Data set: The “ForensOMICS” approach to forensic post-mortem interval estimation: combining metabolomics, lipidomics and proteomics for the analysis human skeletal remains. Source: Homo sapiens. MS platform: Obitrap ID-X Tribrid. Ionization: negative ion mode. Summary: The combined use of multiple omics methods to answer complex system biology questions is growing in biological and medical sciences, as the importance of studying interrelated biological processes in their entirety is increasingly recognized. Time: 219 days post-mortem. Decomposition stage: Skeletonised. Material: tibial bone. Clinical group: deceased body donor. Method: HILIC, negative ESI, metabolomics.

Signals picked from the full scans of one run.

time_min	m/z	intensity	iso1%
5.61	605.440	3.1e4	-
5.61	1103.691	3.1e4	-
5.61	1079.658	3.0e4	-
5.61	691.489	2.8e4	-
5.64	1077.660	9.9e4	58
5.64	477.357	2.9e4	-
5.64	1122.701	2.8e4	-
5.65	682.433	1.4e5	26
5.65	607.419	9.4e4	33
5.65	431.351	5.4e4	-
5.65	1094.670	5.1e4	-
5.66	526.446	4.3e4	43
5.67	846.682	7.4e4	59
5.68	753.526	1.3e5	41
5.68	728.445	5.9e4	47
5.68	636.443	5.7e4	-
5.68	522.450	4.2e4	-
5.69	603.464	4.4e4	47
5.69	648.458	3.0e4	-
5.70	700.489	5.4e4	38
5.71	605.472	1.2e5	44
5.71	702.459	1.0e5	48
5.71	542.476	4.9e4	-
5.71	754.461	4.2e4	47
5.71	656.469	4.0e4	45
5.71	577.481	3.4e4	36
5.72	564.534	4.1e4	-
5.72	1166.716	3.8e4	79
5.73	1168.780	3.7e4	56
5.74	592.492	3.1e4	-
5.74	1165.710	3.0e4	-
5.75	1155.682	5.1e4	88
5.75	692.485	4.6e4	-
5.75	1122.774	4.5e4	81
5.75	1096.757	3.0e4	-
5.76	1158.751	6.5e4	96
5.76	1132.735	5.2e4	73
5.76	1185.769	3.0e4	-
5.77	409.309	1.0e5	37
5.77	733.500	9.0e4	48
